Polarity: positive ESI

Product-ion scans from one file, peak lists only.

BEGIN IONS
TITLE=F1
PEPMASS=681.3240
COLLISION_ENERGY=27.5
57.0708 6
70.0661 7
164.9207 12
256.2635 41
257.2664 27
269.1070 8
469.1792 11
487.1847 14
679.4897 7
681.3247 999
END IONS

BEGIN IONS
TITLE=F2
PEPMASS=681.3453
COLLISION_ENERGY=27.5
85.0290 34
105.0704 38
133.1014 33
159.1162 30
161.1324 44
183.0626 112
283.1150 454
421.2193 999
422.2213 41
681.3450 444
END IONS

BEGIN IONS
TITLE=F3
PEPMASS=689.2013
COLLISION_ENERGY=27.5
155.0188 270
173.0294 274
185.0292 153
245.0505 209
347.0822 305
365.0969 214
407.1031 999
467.1267 132
527.1578 482
689.2103 460
END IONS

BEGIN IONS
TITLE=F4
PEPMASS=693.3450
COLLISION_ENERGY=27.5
69.9223 14
209.8463 5
209.9242 5
333.7943 5
693.3445 999
END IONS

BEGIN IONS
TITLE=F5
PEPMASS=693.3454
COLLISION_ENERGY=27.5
137.0846 18
151.0510 17
454.2612 21
693.3447 999
END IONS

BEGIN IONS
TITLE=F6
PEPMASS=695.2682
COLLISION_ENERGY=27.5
184.0732 47
226.0469 45
277.1317 36
321.1203 90
339.1318 112
379.1260 565
380.1338 999
381.1376 57
467.1884 33
663.2358 50
END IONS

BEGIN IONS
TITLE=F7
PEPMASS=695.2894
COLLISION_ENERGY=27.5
281.1534 500
343.1213 721
355.1215 215
357.1001 182
361.1320 474
373.1322 202
397.1319 999
415.1424 905
605.2565 214
623.2672 209
END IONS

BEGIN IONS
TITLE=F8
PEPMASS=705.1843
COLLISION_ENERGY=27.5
69.9098 30
69.9133 15
112.8962 28
114.8931 13
424.2014 10
481.9907 11
543.1316 305
544.1340 12
575.6485 11
705.1840 999
END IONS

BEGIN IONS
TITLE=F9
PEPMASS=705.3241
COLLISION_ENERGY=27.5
67.0550 13
93.9477 13
184.0731 24
321.9720 12
361.4194 14
481.1829 21
499.1846 13
543.3726 15
652.1888 12
705.3228 999
END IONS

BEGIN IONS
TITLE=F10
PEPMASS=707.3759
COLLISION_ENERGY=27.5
67.0552 5
86.0972 17
87.0448 13
107.0861 5
125.0005 9
184.0732 63
185.0765 9
386.3518 5
535.2656 10
707.3753 999
END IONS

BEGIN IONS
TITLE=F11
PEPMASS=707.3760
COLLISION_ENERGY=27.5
67.0552 10
70.9342 20
86.0972 24
87.0445 24
115.0287 10
122.0292 10
125.0003 22
184.0730 92
293.6973 12
707.3752 999
END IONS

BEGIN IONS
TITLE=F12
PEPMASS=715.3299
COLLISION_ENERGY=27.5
98.9758 9
158.9973 6
184.0735 6
189.0086 5
286.7217 5
291.1972 5
293.0561 6
321.0477 6
455.1094 6
715.3295 999
END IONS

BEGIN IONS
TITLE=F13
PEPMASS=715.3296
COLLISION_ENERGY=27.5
98.9762 7
105.9956 7
274.2679 7
321.0505 13
437.1928 11
487.0885 7
487.7454 9
715.3298 999
END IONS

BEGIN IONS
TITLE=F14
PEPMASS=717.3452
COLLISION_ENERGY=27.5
139.0390 8
184.0726 8
312.8566 8
436.8123 7
479.0272 7
580.0040 8
717.3448 999
END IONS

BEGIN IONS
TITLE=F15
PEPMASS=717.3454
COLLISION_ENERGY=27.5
59.8739 10
69.0900 74
73.3929 10
182.4966 10
274.3910 12
485.1176 11
717.3447 999
END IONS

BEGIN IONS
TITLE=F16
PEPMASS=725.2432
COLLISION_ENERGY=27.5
122.0363 50
137.0596 999
143.0491 72
151.0389 128
327.1222 67
357.1327 540
358.1355 21
END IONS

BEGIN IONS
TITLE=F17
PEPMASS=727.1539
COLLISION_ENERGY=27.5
120.9664 144
132.9662 48
150.9767 103
283.0200 162
313.0291 58
343.0277 41
385.0378 94
403.0556 169
445.0656 999
505.0802 212
END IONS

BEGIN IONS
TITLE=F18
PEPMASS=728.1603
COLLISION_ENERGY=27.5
135.0440 96
163.0388 224
254.0811 77
256.0964 98
284.0913 425
312.0861 733
340.0811 260
358.0914 145
566.1285 999
567.1328 72
END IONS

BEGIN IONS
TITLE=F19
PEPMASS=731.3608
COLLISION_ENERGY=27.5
79.0548 36
91.0546 45
93.0704 49
95.0496 34
109.0650 39
141.0523 44
241.1044 241
313.1402 89
531.2558 999
532.2596 63
END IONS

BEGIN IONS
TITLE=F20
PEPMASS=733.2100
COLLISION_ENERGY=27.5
69.0492 28
69.0535 29
89.0393 18
117.0338 27
135.0445 27
145.0285 64
163.0391 84
177.0544 74
295.0621 11
733.2095 999
END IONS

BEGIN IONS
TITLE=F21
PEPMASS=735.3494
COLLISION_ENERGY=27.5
437.1930 999
438.1970 46
END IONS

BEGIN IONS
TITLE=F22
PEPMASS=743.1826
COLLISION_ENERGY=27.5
263.0576 181
295.0836 179
298.1070 328
323.0785 309
326.1019 334
327.1088 413
355.1045 444
535.1464 409
563.1409 184
743.1829 999
END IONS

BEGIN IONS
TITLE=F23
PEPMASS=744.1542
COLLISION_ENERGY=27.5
208.0602 238
221.0594 396
249.0545 394
258.0759 334
277.0493 356
286.0712 287
295.0596 537
332.0760 422
422.1078 245
744.1545 999
END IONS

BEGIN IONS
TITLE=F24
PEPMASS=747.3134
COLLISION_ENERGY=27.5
437.1931 999
438.1964 59
END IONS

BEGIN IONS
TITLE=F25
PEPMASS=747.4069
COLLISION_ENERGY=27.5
81.0703 8
91.0551 7
184.0734 14
203.7914 7
438.1027 9
487.9828 10
747.4069 999
END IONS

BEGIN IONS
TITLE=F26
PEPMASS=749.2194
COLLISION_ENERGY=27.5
155.0191 234
173.0292 281
185.0295 163
245.0511 253
347.0816 436
365.0929 175
407.1032 999
467.0491 125
467.1245 295
527.0596 150
END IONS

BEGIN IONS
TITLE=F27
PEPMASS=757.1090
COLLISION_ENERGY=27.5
56.9656 308
197.0120 301
227.0224 654
235.0275 437
325.0379 330
353.0326 780
371.0432 598
533.0754 306
577.0651 474
595.0754 999
END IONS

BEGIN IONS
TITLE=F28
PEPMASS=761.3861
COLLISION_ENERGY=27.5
67.0550 21
79.0547 13
81.0705 15
93.0706 14
95.0862 21
109.1014 12
121.1011 18
235.8291 12
546.3865 17
761.3859 999
END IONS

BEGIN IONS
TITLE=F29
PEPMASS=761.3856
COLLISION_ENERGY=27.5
55.0551 9
67.0549 18
79.0546 9
81.0704 16
93.0703 13
95.0860 13
121.1011 9
184.0736 12
535.2639 12
761.3869 999
END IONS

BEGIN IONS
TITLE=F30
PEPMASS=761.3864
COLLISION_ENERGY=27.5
67.0550 30
71.0870 18
79.0550 13
81.0706 25
93.0705 13
95.0860 21
119.0858 15
336.2629 15
535.2697 17
761.3859 999
END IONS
